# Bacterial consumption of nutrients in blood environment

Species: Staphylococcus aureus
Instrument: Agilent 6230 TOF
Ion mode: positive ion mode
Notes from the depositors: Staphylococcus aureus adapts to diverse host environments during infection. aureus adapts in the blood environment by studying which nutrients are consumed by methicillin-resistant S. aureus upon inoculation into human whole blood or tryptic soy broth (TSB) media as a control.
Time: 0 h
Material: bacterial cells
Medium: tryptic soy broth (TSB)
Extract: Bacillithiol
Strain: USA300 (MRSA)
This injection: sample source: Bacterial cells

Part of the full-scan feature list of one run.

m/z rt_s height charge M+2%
229.202 14 7.8e3 - -
165.120 15 7.7e3 - -
322.189 17 1.8e4 - -
364.322 17 7.6e3 - -
513.416 17 7.5e3 - -
547.393 18 6.9e3 - -
174.134 19 9.2e3 - -
407.331 19 8.7e3 - -
323.188 19 6.9e3 - -
419.311 20 7.7e3 - -
413.299 22 1.4e4 - -
341.271 22 1.2e4 - -
377.202 22 7.0e3 - -
381.208 23 8.8e3 - -
407.336 23 8.5e3 - -
270.111 25 9.9e3 - -
241.108 25 7.6e3 - -
458.368 27 9.9e3 - -
506.349 27 8.0e3 - -
419.309 27 7.4e3 - -
227.182 28 7.8e3 - -
276.202 28 7.0e3 - -
350.157 29 8.6e3 - -
408.340 30 1.3e4 - -
364.333 30 8.6e3 - -
209.165 33 7.2e3 - -
458.375 34 1.2e4 - -
174.131 34 9.1e3 - -
285.105 34 8.1e3 - -
469.180 35 7.1e3 - -
341.270 36 1.3e4 - -
369.271 37 1.0e4 - -
403.230 37 9.5e3 - -
323.188 37 7.4e3 - -
286.271 38 9.1e3 - -
466.345 39 8.6e3 - -
339.210 40 1.0e4 - -
229.202 40 8.3e3 - -
320.251 40 7.1e3 - -
138.041 41 9.9e3 - -
230.179 42 8.8e3 - -
260.172 42 8.6e3 - -
318.222 43 7.4e3 - -
408.348 44 1.5e4 - -
381.211 44 1.0e4 - -
407.330 45 9.4e3 - -
452.387 45 8.9e3 - -
413.292 46 1.3e4 - -
452.380 47 8.9e3 - -
361.230 47 8.2e3 - -
377.207 47 7.6e3 - -
200.189 47 7.5e3 - -
235.151 49 9.0e3 - -
565.366 50 8.2e3 - -
449.266 50 6.9e3 - -
174.135 51 1.1e4 - -
479.301 51 7.8e3 - -
72.045 51 7.5e3 - -
426.213 52 1.1e4 - -
377.201 52 7.1e3 - -
560.522 53 1.5e4 - -
548.368 53 1.5e4 - -
195.128 53 1.3e4 - -
144.121 53 1.2e4 - -
450.305 53 7.4e3 - -
478.300 54 1.9e4 - -
483.284 54 1.3e4 - -
341.272 54 1.1e4 - -
416.050 54 7.7e3 - -
497.290 55 1.1e4 - -
770.157 55 1.0e4 - -
488.343 55 1.0e4 - -
827.214 55 1.0e4 - -
771.152 55 9.3e3 - -
90.077 55 8.7e3 - -
197.154 55 8.3e3 - -
165.143 55 8.2e3 - -
179.160 56 1.1e4 - -
746.583 56 7.6e3 - -
808.605 57 3.2e4 - -
733.600 57 3.0e4 1 -
782.592 57 3.0e4 - -
702.217 57 2.3e4 - -
628.200 57 2.1e4 - -
754.386 57 1.8e4 - -
776.233 57 1.7e4 - -
596.383 57 1.6e4 - -
745.599 57 1.2e4 - -
1058.684 58 3.4e4 - -
610.403 58 2.3e4 - -
852.590 58 2.2e4 - -
463.136 59 3.1e4 - -
839.437 59 2.9e4 - -
530.346 59 2.7e4 - -
519.143 59 2.6e4 - -
445.124 59 2.5e4 - -
452.218 59 2.5e4 - -
372.323 59 2.4e4 - -
564.324 59 2.3e4 - -
576.335 59 2.3e4 - -
466.323 59 2.3e4 - -
419.300 59 2.1e4 - -
497.294 59 1.9e4 - -
569.338 59 1.6e4 - -
698.499 60 3.5e4 - -
697.359 60 3.4e4 - -
465.371 60 2.7e4 - -
701.335 60 2.2e4 - -
343.224 60 1.9e4 - -
700.321 60 1.8e4 - -
719.371 60 1.5e4 - -
678.338 60 1.4e4 - -
569.243 62 1.7e4 - -
506.411 63 2.4e4 - -
441.323 63 2.1e4 - -
393.296 64 3.2e4 - -
359.229 64 3.1e4 - -
609.486 64 2.6e4 1 -
474.309 64 2.6e4 - -
298.288 64 2.4e4 - -
679.446 64 2.4e4 - -
453.393 64 2.2e4 - -
552.332 64 2.1e4 - -
395.343 64 1.9e4 - -
503.331 64 1.8e4 - -
881.365 64 1.5e4 - -
528.399 64 1.5e4 - -
328.296 65 3.5e4 - -
253.288 65 3.5e4 - -
185.119 65 3.4e4 - -
273.226 65 3.2e4 - -
219.181 65 3.1e4 - -
281.257 65 2.8e4 - -
183.175 65 2.8e4 - -
551.448 65 2.7e4 - -
667.524 65 2.7e4 - -
257.222 65 2.6e4 - -
928.596 65 2.4e4 - -
325.321 65 2.4e4 - -
312.311 65 2.3e4 - -
296.277 65 2.2e4 - -
397.235 65 2.1e4 - -
517.355 65 2.1e4 - -
595.153 65 1.8e4 - -
626.190 65 1.8e4 - -
435.366 65 1.7e4 - -
98.095 65 1.5e4 - -
322.202 65 1.5e4 - -
509.379 65 1.5e4 - -
376.263 66 3.3e4 - -
195.173 66 3.3e4 - -
421.349 66 3.3e4 - -
223.205 66 3.1e4 - -
586.439 66 2.8e4 - -
177.089 66 2.5e4 - -
193.156 66 2.5e4 - -
243.207 66 2.4e4 - -
417.322 66 2.3e4 - -
204.143 66 1.9e4 - -
229.183 66 1.8e4 - -
944.722 67 3.5e4 1 -
352.328 67 3.3e4 - -
342.334 67 3.3e4 - -
820.594 67 2.8e4 1 -
169.156 67 2.6e4 - -
177.056 67 2.5e4 - -
207.176 67 2.5e4 - -
661.156 67 2.4e4 - -
327.014 67 2.4e4 - -
597.420 67 2.3e4 - -
329.009 67 2.2e4 - -
376.315 67 2.1e4 - -
655.457 67 1.9e4 - -
789.550 67 1.3e4 - -
1115.612 68 3.4e4 - -
197.188 68 3.0e4 - -
175.119 68 2.2e4 - -
244.198 68 2.1e4 - -
561.372 68 1.7e4 - -
201.165 68 1.6e4 - -
341.349 69 2.4e4 - -
786.545 69 2.3e4 1 -
410.350 69 2.3e4 - -
413.317 69 2.2e4 - -
125.096 69 2.2e4 - -
856.565 69 1.8e4 - -
151.117 69 1.7e4 - -
452.376 69 1.3e4 - -
706.495 70 3.5e4 - -
169.122 70 2.9e4 - -
631.470 70 2.8e4 - -
469.117 70 2.4e4 - -
155.140 70 2.4e4 - -
421.355 70 2.2e4 - -
157.127 70 2.0e4 - -
448.259 70 1.9e4 - -
896.628 70 1.8e4 - -
541.242 70 1.6e4 - -
523.468 70 1.6e4 - -
882.621 70 1.6e4 - -
573.425 70 1.5e4 - -
372.342 70 1.5e4 - -
364.316 70 1.4e4 - -
155.110 71 3.2e4 - -
350.320 71 3.1e4 - -
689.512 71 3.0e4 1 -
233.181 71 2.5e4 - -
380.336 71 2.3e4 - -
501.358 71 2.1e4 - -
637.410 71 2.0e4 - -
458.376 71 1.9e4 - -
753.502 71 1.8e4 - -
468.392 71 1.8e4 - -
585.272 71 1.8e4 - -
317.149 71 1.8e4 - -
910.645 71 1.8e4 - -
518.357 71 1.7e4 - -
811.535 71 1.5e4 - -
924.666 71 1.5e4 - -
430.242 71 1.4e4 - -
345.203 71 1.3e4 - -
335.281 72 3.0e4 - -
141.127 72 2.8e4 - -
531.387 72 2.8e4 - -
315.189 72 2.7e4 - -
197.159 72 2.7e4 - -
747.550 72 2.6e4 1 -
801.566 72 2.2e4 1 -
570.457 72 2.1e4 - -
141.092 72 1.9e4 - -
526.431 72 1.9e4 - -
53.003 72 1.9e4 - -
439.379 72 1.6e4 - -
879.282 72 1.4e4 - -
711.096 72 1.4e4 - -
826.219 72 1.2e4 - -
713.094 72 1.2e4 - -
764.571 73 3.3e4 1 -
575.413 73 2.7e4 - -
71.050 73 2.6e4 - -
619.442 73 2.6e4 - -
287.229 73 2.4e4 - -
55.029 73 2.3e4 - -
136.110 73 2.1e4 - -
549.083 73 1.8e4 - -
188.123 73 1.7e4 - -
673.322 73 1.6e4 - -
57.028 73 1.6e4 - -
805.590 73 1.4e4 - -
768.160 73 1.4e4 - -
763.529 73 1.3e4 - -
879.636 73 1.3e4 - -
358.266 73 1.2e4 - -
614.141 73 1.2e4 3 -
80.947 73 1.2e4 - -
91.074 73 1.1e4 - -
93.090 74 3.5e4 - -
70.066 74 3.1e4 - -
186.061 74 3.0e4 - -
99.081 74 1.9e4 - -
186.143 74 1.8e4 - -
933.633 74 1.7e4 - -
329.286 74 1.3e4 - -
806.591 74 1.2e4 - -
694.495 75 3.4e4 - -
183.135 75 2.6e4 - -
279.211 75 2.2e4 - -
73.028 75 1.7e4 - -
115.098 75 1.5e4 - -
659.503 75 1.4e4 - -
719.359 75 1.3e4 - -
110.060 75 1.2e4 - -
887.569 76 3.3e4 1 -
224.189 76 3.3e4 - -
144.131 76 2.9e4 - -
291.224 76 2.8e4 - -
515.416 76 2.4e4 - -
255.165 76 2.2e4 - -
349.160 76 1.9e4 - -
379.310 76 1.7e4 - -
215.146 76 1.6e4 - -
440.133 77 2.2e4 - -
809.583 77 2.1e4 - -
227.171 77 1.4e4 - -
863.635 77 1.1e4 - -
177.148 78 3.5e4 - -
512.418 78 2.6e4 - -
629.297 78 2.3e4 - -
440.366 78 2.1e4 - -
136.075 78 2.0e4 - -
312.234 78 1.6e4 - -
217.173 78 1.5e4 - -
113.059 78 1.1e4 - -
561.399 79 3.3e4 - -
272.260 79 2.8e4 - -
513.321 79 2.8e4 1 -
128.107 79 2.6e4 - -
161.132 79 2.5e4 - -
336.318 79 2.4e4 - -
440.216 79 2.4e4 - -
485.284 79 2.3e4 - -
556.444 79 2.1e4 - -
411.052 79 2.1e4 - -
108.082 79 1.9e4 - -
186.145 79 1.7e4 - -
189.196 79 1.7e4 - -
208.160 79 1.7e4 - -
515.247 79 1.7e4 - -
368.428 79 1.7e4 - -
499.308 79 1.6e4 - -
605.145 79 1.6e4 - -
454.267 79 1.4e4 - -
495.303 79 1.3e4 - -
521.312 79 9.7e3 - -
547.386 80 3.0e4 - -
152.143 80 2.5e4 - -
542.424 80 2.3e4 - -
309.169 80 2.1e4 - -
458.381 80 2.0e4 - -
405.251 80 1.8e4 - -
230.154 80 1.5e4 - -
438.212 80 1.3e4 - -
387.251 80 1.2e4 - -
945.595 80 1.1e4 - -
467.171 81 2.7e4 - -
528.409 81 2.4e4 - -
600.469 81 1.7e4 - -
272.082 81 1.7e4 - -
717.547 81 1.7e4 - -
408.316 81 1.6e4 - -
601.464 81 1.6e4 - -
271.099 81 1.4e4 - -
329.197 81 1.3e4 - -
775.580 81 1.3e4 - -
445.199 81 1.3e4 - -
767.564 81 1.2e4 - -
1131.966 81 1.2e4 - -
295.197 81 1.1e4 - -
541.386 82 2.7e4 - -
1005.432 82 2.4e4 1 84
591.409 82 2.1e4 - -
144.116 82 2.0e4 - -
369.256 82 1.9e4 - -
1145.982 82 1.6e4 1 -
72.044 82 1.6e4 - -
324.123 82 1.4e4 - -
591.490 82 1.4e4 - -
658.506 82 1.3e4 - -
943.633 82 1.0e4 - -
644.562 83 2.6e4 - -
199.115 83 1.9e4 - -
142.121 83 1.8e4 - -
1107.467 83 1.2e4 - -
1008.459 83 1.1e4 - -
252.187 84 3.1e4 - -
430.245 84 1.4e4 - -
269.186 84 1.3e4 - -
268.215 84 1.0e4 - -
635.431 84 1.0e4 - -
159.153 85 1.8e4 - -
1159.998 85 1.3e4 - -
155.115 85 1.0e4 - -
349.148 86 2.7e4 - -
551.506 86 2.3e4 - -
518.351 86 1.7e4 - -
833.630 86 1.1e4 - -
516.418 86 9.9e3 - -
378.326 86 9.4e3 - -
90.060 87 2.3e4 - -
566.569 87 1.2e4 - -
340.353 87 1.1e4 - -
524.381 87 9.6e3 - -
542.222 87 8.5e3 - -
596.276 88 1.7e4 - -
598.277 88 1.0e4 - -
531.394 89 2.5e4 - -
439.382 89 2.2e4 - -
217.112 89 1.8e4 - -
642.442 89 1.8e4 - -
513.500 89 1.6e4 - -
669.375 89 1.4e4 - -
694.721 89 1.2e4 - -
76.045 89 1.2e4 - -
104.101 89 1.1e4 - -
587.550 90 2.8e4 - -
575.418 90 2.5e4 - -
440.222 90 2.0e4 - -
369.257 90 1.9e4 - -
472.115 90 1.9e4 - -
286.277 90 1.8e4 - -
473.347 90 1.7e4 - -
108.080 90 1.7e4 - -
506.479 90 1.6e4 - -
621.429 90 1.6e4 - -
517.367 90 1.6e4 - -
561.399 90 1.5e4 - -
87.085 90 1.5e4 - -
140.078 90 1.5e4 - -
596.378 90 1.5e4 - -
214.255 90 1.5e4 - -
